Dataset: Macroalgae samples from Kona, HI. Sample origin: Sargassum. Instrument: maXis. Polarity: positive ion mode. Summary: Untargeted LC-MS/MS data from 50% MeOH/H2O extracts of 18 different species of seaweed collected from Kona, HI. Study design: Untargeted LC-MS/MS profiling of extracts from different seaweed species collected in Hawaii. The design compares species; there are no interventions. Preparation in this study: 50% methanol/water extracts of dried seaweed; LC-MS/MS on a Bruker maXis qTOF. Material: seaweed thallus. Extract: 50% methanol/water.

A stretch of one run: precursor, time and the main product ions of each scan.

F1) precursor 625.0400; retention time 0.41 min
393.971|3 / 455.988|3 / 475.994|3 / 477.989|5 / 540.006|13 / 558.017|4 / 622.029|100 / 623.031|18

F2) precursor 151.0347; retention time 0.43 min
82.014|24 / 83.016|7 / 86.993|100 / 87.994|16 / 88.991|7 / 96.989|12 / 100.025|23 / 101.026|3 / 105.003|67 / 106.004|6 / 107.002|4 / 110.009|47 / 111.010|10 / 112.008|3 / 118.035|12 / 123.013|27 / 124.015|5 / 128.019|69 / 129.021|10 / 130.017|3 / 146.029|20 / 147.029|4

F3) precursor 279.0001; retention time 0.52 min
96.922|100 / 98.920|54 / 205.067|10 / 277.088|54

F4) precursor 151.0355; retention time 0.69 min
82.013|33 / 86.993|100 / 87.994|11 / 88.992|7 / 96.989|20 / 100.025|12 / 105.003|87 / 106.004|12 / 107.000|7 / 109.052|13 / 110.008|43 / 110.034|7 / 110.976|7 / 118.035|11 / 119.037|5 / 123.014|19 / 124.016|7 / 128.018|37 / 133.051|13 / 135.034|13 / 135.057|6 / 146.031|19

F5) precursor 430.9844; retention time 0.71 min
133.035|8 / 155.019|18 / 157.033|16 / 169.032|24 / 173.033|8 / 175.044|12 / 187.047|17 / 199.045|8 / 201.063|8 / 216.968|7 / 222.978|10 / 229.056|29 / 230.059|10 / 234.979|10 / 237.004|7 / 252.986|8 / 276.990|8 / 351.028|100 / 352.026|21 / 353.026|16 / 369.038|11 / 430.985|8

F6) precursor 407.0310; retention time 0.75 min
117.040|23 / 119.019|19 / 127.024|59 / 145.035|100 / 146.035|17 / 163.045|57 / 167.055|25 / 171.014|25 / 175.081|20 / 185.065|46 / 187.045|20 / 189.023|31 / 195.050|47 / 201.060|23 / 211.045|31 / 213.061|69 / 214.061|17 / 215.015|33 / 215.038|19 / 229.055|22 / 239.040|42 / 257.050|23

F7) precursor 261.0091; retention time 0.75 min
86.992|28 / 99.029|48 / 101.008|27 / 105.003|25 / 109.014|18 / 117.040|64 / 119.019|43 / 125.008|32 / 127.024|65 / 135.050|50 / 137.028|28 / 143.018|45 / 143.117|37 / 145.035|100 / 146.035|18 / 147.014|16 / 153.004|27 / 161.030|48 / 163.045|50 / 171.014|44 / 189.024|62 / 259.165|34

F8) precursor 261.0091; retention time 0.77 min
86.994|33 / 99.030|49 / 101.008|37 / 103.024|20 / 105.004|30 / 109.013|21 / 117.040|78 / 119.019|56 / 125.008|31 / 127.024|65 / 135.050|50 / 137.029|23 / 143.020|48 / 143.117|42 / 145.034|100 / 153.004|21 / 161.029|59 / 163.045|48 / 171.014|41 / 189.025|60 / 213.159|19 / 259.165|46

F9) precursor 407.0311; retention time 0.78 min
117.039|16 / 119.018|19 / 127.024|58 / 145.035|100 / 146.037|23 / 161.029|16 / 163.045|49 / 167.054|17 / 169.035|17 / 171.013|41 / 171.049|24 / 175.081|28 / 185.066|49 / 187.045|29 / 189.024|30 / 195.050|48 / 197.029|16 / 203.075|22 / 211.046|25 / 213.061|78 / 227.043|15 / 239.040|23

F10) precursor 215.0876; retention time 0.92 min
96.030|3 / 98.046|34 / 99.046|4 / 100.043|3 / 114.040|73 / 115.041|10 / 116.037|11 / 129.028|5 / 132.050|100 / 133.052|11 / 134.048|12 / 142.035|26 / 143.036|4 / 147.038|8 / 150.061|73 / 151.063|10 / 152.060|8 / 160.045|44 / 161.047|5 / 162.042|5 / 165.048|10 / 178.056|11

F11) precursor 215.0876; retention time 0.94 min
98.045|35 / 99.047|4 / 100.043|3 / 114.040|67 / 115.041|8 / 116.038|9 / 129.027|7 / 132.050|100 / 133.052|13 / 134.048|12 / 142.035|24 / 143.036|2 / 144.032|3 / 147.037|10 / 150.061|67 / 151.062|8 / 152.059|8 / 160.045|41 / 161.046|5 / 162.043|5 / 165.048|7 / 178.055|11

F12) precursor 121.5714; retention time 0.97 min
93.071|4 / 95.041|7 / 96.028|10 / 97.037|4 / 98.046|21 / 99.046|4 / 100.043|5 / 103.056|100 / 104.054|18 / 112.061|11 / 114.040|94 / 115.042|16 / 116.038|9

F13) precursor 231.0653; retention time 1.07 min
84.960|100 / 102.970|10 / 114.040|3 / 115.041|2 / 120.983|4 / 127.058|3 / 132.048|6 / 150.062|4 / 154.078|5 / 158.012|21 / 176.023|19 / 194.033|4

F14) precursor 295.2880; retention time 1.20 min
88.112|10 / 130.159|100 / 131.162|11

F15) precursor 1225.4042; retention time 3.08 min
85.028|4 / 127.038|14 / 145.050|34 / 146.054|3 / 163.060|64 / 289.090|14 / 290.099|3 / 307.097|3 / 325.113|100 / 326.115|16 / 327.123|3 / 487.165|16 / 488.168|6 / 649.219|9 / 650.225|4

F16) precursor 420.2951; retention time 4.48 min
236.147|12 / 237.152|3 / 420.296|100

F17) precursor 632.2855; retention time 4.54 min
145.100|5 / 147.080|17 / 161.095|18 / 162.022|12 / 179.049|32 / 191.106|5 / 221.120|8 / 231.044|5 / 233.061|13 / 271.167|6 / 289.179|100 / 290.185|18 / 291.193|7 / 308.090|33

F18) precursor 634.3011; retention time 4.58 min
119.084|3 / 125.097|3 / 145.060|3 / 147.079|5 / 162.022|11 / 163.110|3 / 177.034|6 / 179.048|24 / 211.132|6 / 223.133|6 / 233.058|9 / 249.149|5 / 273.184|20 / 274.186|3 / 289.181|8 / 290.181|4 / 291.196|100 / 292.200|22 / 293.201|3 / 307.191|4 / 308.091|23 / 310.087|3

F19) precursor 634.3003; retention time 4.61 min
81.070|4 / 119.085|2 / 130.049|3 / 145.101|4 / 147.079|3 / 162.021|14 / 177.032|3 / 179.048|17 / 193.121|4 / 211.134|7 / 223.132|7 / 233.059|8 / 249.149|6 / 255.176|3 / 273.185|15 / 274.189|3 / 291.196|100 / 292.199|21 / 293.204|3 / 308.090|24 / 309.098|4 / 309.208|3

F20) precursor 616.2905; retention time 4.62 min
149.099|13 / 162.022|19 / 179.050|31 / 223.131|15 / 233.056|18 / 273.184|25 / 290.932|14 / 291.196|100 / 292.201|34 / 308.089|28 / 393.979|25 / 413.975|12 / 455.987|26 / 475.995|16 / 477.992|50 / 540.005|64 / 558.007|13

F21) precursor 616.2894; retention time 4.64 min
211.133|26 / 233.060|50 / 291.196|100 / 308.093|33 / 331.948|32 / 351.968|26 / 393.971|35 / 415.971|30 / 455.994|66 / 457.987|27 / 475.993|51 / 477.985|58 / 540.008|82 / 558.015|36

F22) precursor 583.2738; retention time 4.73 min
185.044|6 / 201.037|4 / 259.077|4 / 318.093|5 / 331.105|3 / 345.117|4 / 421.222|4 / 581.262|3 / 583.273|100

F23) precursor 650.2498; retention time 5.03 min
81.070|4 / 116.016|4 / 119.086|4 / 123.080|5 / 130.049|6 / 147.080|19 / 149.096|5 / 161.096|11 / 162.021|15 / 177.032|9 / 179.048|37 / 221.117|7 / 233.060|12 / 247.137|5 / 253.160|4 / 271.171|5 / 273.185|8 / 289.179|100 / 290.184|18 / 291.195|52 / 308.092|35 / 309.094|6

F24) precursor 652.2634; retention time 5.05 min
119.085|5 / 123.080|4 / 130.049|4 / 145.102|4 / 147.079|9 / 159.116|4 / 161.095|5 / 162.022|16 / 177.033|17 / 179.048|38 / 181.044|5 / 223.133|6 / 233.058|11 / 245.059|4 / 249.150|4 / 273.185|16 / 274.187|6 / 289.180|48 / 290.184|9 / 291.195|100 / 292.198|24 / 308.090|39

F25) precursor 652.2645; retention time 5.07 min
76.022|3 / 81.068|3 / 119.085|4 / 125.098|3 / 130.050|3 / 147.080|7 / 149.096|3 / 162.021|13 / 177.034|8 / 179.048|30 / 180.050|4 / 189.113|3 / 223.132|5 / 233.060|13 / 249.148|6 / 273.185|17 / 274.190|3 / 289.180|16 / 290.185|4 / 291.195|100 / 292.199|19 / 308.091|28

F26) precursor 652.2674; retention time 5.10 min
81.071|4 / 119.086|4 / 135.081|3 / 144.013|3 / 145.101|4 / 147.081|4 / 157.102|4 / 162.021|15 / 171.104|3 / 177.033|5 / 179.049|38 / 180.051|3 / 223.135|6 / 233.059|11 / 249.147|7 / 273.185|19 / 289.179|11 / 291.068|5 / 291.195|100 / 292.199|16 / 308.092|30 / 577.235|3

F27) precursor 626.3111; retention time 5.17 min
129.070|3 / 171.118|4 / 179.048|4 / 397.194|2 / 414.975|2 / 476.997|3 / 477.992|3 / 478.993|6 / 540.001|2 / 541.010|13 / 542.013|3 / 559.024|5 / 560.019|2 / 622.024|4 / 623.032|100 / 624.033|29

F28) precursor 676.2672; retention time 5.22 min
109.067|10 / 133.100|8 / 135.083|7 / 145.103|7 / 149.096|13 / 161.096|17 / 162.022|21 / 163.057|6 / 173.093|6 / 177.032|11 / 179.048|35 / 233.060|20 / 239.182|7 / 261.157|6 / 297.184|7 / 308.090|28 / 315.196|100 / 316.197|13 / 330.074|6 / 349.238|13 / 662.376|6 / 676.265|8

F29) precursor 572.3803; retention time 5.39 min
144.103|6 / 236.149|8 / 319.225|7 / 371.179|4 / 418.279|27 / 419.283|7 / 451.306|100 / 452.309|29 / 453.312|5 / 473.288|8 / 495.295|51 / 496.296|12 / 514.339|21 / 515.341|7 / 536.359|8 / 537.363|4 / 554.368|73 / 555.372|29 / 556.377|5 / 569.293|4 / 570.366|6 / 572.379|15

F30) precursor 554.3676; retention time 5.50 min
100.112|2 / 116.106|1 / 142.035|1 / 144.103|4 / 234.131|1 / 236.148|10 / 290.160|4 / 344.208|3 / 384.246|1 / 451.314|1 / 456.290|3 / 520.361|1 / 534.340|1 / 536.360|6 / 537.367|4 / 538.376|4 / 539.376|1 / 540.377|1 / 551.276|3 / 552.291|3 / 552.350|5 / 554.369|100

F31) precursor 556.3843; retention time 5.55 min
100.113|4 / 144.102|3 / 162.112|3 / 234.131|2 / 236.147|14 / 237.148|2 / 290.160|3 / 442.284|2 / 454.284|2 / 455.278|2 / 456.299|4 / 536.356|6 / 537.364|3 / 538.375|7 / 539.381|2 / 540.386|5 / 541.385|2 / 554.370|70 / 556.383|100

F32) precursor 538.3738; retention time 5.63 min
100.113|2 / 144.102|4 / 162.113|4 / 218.139|2 / 236.149|14 / 290.161|2 / 518.347|4 / 519.351|2 / 520.363|100 / 521.367|39 / 522.371|6 / 536.357|5 / 538.374|16

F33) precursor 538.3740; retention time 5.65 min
100.112|3 / 162.114|2 / 236.149|15 / 290.158|2 / 518.348|10 / 519.352|3 / 520.363|100 / 521.367|34 / 522.371|9 / 536.356|12 / 538.374|15

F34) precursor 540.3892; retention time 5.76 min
100.112|3 / 131.084|2 / 144.101|6 / 145.102|3 / 162.112|2 / 236.149|25 / 290.158|3 / 520.363|100 / 521.367|36 / 522.379|95 / 523.381|33 / 524.382|6 / 537.364|15 / 538.373|25 / 540.388|13

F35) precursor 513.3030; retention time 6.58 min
93.069|2 / 109.102|2 / 121.103|2 / 149.131|2 / 161.131|2 / 203.054|2 / 236.146|4 / 259.076|1 / 261.220|4 / 339.196|1 / 513.303|100

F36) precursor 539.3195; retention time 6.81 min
91.055|5 / 95.085|4 / 109.100|4 / 117.071|3 / 119.085|5 / 121.101|7 / 131.084|4 / 133.103|3 / 147.119|7 / 171.120|3 / 175.149|4 / 185.134|4 / 200.951|7 / 203.178|11 / 213.160|4 / 243.208|4 / 269.227|6 / 287.237|6 / 361.271|5 / 537.309|5 / 539.319|100

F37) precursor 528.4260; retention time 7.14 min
100.112|2 / 130.080|2 / 198.974|59 / 200.956|2 / 216.984|5 / 236.151|15 / 343.221|2 / 435.188|6 / 436.188|3 / 453.213|2 / 526.409|48 / 528.426|100

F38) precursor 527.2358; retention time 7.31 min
184.075|8 / 198.974|85 / 199.980|4 / 216.988|8 / 236.147|8 / 299.194|7 / 341.308|5 / 435.188|100 / 436.193|17 / 524.391|8 / 525.394|4 / 527.235|33

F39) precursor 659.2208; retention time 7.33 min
270.985|2 / 286.975|3 / 359.219|2 / 601.264|100 / 602.266|27 / 603.266|10 / 659.214|3

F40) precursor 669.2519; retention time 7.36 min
200.951|8 / 357.144|4 / 601.263|100 / 602.266|33 / 603.266|13 / 622.028|7

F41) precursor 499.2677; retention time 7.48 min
158.966|7 / 236.150|10 / 339.289|5 / 499.266|100

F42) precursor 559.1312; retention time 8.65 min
184.890|3 / 285.013|2 / 357.068|2 / 377.209|3 / 517.295|4 / 559.132|100

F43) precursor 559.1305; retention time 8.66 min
184.887|4 / 225.057|3 / 301.061|3 / 357.064|4 / 517.289|5 / 559.131|100

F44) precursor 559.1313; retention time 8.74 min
184.890|5 / 559.130|100

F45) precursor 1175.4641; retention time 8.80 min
587.229|83 / 588.233|29 / 589.244|100 / 590.249|42 / 591.249|8

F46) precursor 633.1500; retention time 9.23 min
184.887|4 / 633.151|100

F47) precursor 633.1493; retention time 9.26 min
158.965|3 / 184.887|3 / 357.064|3 / 633.151|100

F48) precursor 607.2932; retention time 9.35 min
184.890|4 / 200.952|5 / 216.921|3 / 284.815|3 / 347.091|3 / 355.067|3 / 460.225|3 / 547.273|21 / 548.273|10 / 549.275|4 / 605.417|3 / 607.293|100

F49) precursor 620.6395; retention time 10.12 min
184.888|5 / 284.813|7 / 285.817|4 / 289.942|9 / 290.930|7 / 331.956|9 / 351.961|6 / 352.945|4 / 373.966|5 / 393.970|17 / 395.967|6 / 413.977|15 / 415.975|12 / 455.989|18 / 457.982|5 / 475.993|23 / 477.989|35 / 478.993|6 / 520.002|4 / 540.005|100 / 541.002|11 / 558.015|35

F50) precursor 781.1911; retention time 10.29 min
107.966|2 / 184.890|2 / 206.891|2 / 216.923|2 / 284.812|3 / 301.061|2 / 342.768|3 / 344.771|2 / 352.802|2 / 355.071|1 / 356.070|3 / 357.066|3 / 781.186|100

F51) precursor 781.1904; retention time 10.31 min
90.976|4 / 107.967|4 / 206.894|7 / 216.922|8 / 284.816|10 / 342.773|14 / 352.798|5 / 357.059|7 / 781.187|100

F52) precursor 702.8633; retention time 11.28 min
90.977|13 / 158.964|24 / 200.953|5 / 216.924|2 / 226.951|100 / 227.954|4 / 294.942|7 / 362.927|16 / 430.915|5

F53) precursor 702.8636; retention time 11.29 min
90.976|5 / 158.964|26 / 175.035|2 / 200.952|5 / 226.952|100 / 227.960|3 / 294.938|4 / 362.927|13 / 363.929|2 / 430.916|4

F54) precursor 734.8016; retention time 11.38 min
90.976|8 / 158.964|27 / 200.951|3 / 226.952|100 / 227.953|3 / 294.939|8 / 362.925|12 / 430.911|2 / 673.504|3 / 691.507|3

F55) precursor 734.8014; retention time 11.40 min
90.977|6 / 158.964|32 / 226.951|100 / 227.954|2 / 294.938|7 / 362.926|16 / 430.913|7 / 691.512|3

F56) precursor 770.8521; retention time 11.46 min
90.978|4 / 158.964|22 / 200.953|4 / 226.952|100 / 227.957|5 / 228.954|3 / 294.937|9 / 298.026|2 / 362.927|26 / 430.914|13

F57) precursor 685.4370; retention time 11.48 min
90.977|6 / 135.003|3 / 158.964|13 / 175.035|4 / 200.953|3 / 216.922|10 / 226.952|26 / 243.942|2 / 362.928|2 / 430.920|2 / 685.437|100

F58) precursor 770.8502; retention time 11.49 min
90.978|4 / 158.965|20 / 200.952|2 / 226.951|100 / 227.955|4 / 294.938|9 / 362.926|20 / 430.913|11 / 498.906|4

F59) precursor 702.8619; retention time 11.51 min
90.977|6 / 158.964|28 / 226.951|100 / 227.954|4 / 294.939|4 / 362.925|14 / 430.915|5

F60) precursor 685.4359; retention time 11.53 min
158.964|2 / 226.952|2 / 685.436|100

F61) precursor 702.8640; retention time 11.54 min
90.976|7 / 158.964|25 / 200.954|3 / 226.951|100 / 227.955|3 / 294.939|4 / 362.927|13 / 430.913|3

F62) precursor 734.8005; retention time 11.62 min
90.977|7 / 158.963|25 / 200.952|2 / 226.952|100 / 227.955|4 / 294.939|6 / 362.926|14 / 430.915|6 / 673.500|3 / 691.511|4

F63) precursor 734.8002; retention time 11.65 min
90.977|8 / 158.964|30 / 200.952|2 / 226.951|100 / 227.954|5 / 294.938|5 / 362.925|13 / 430.913|6 / 673.497|4 / 691.508|6
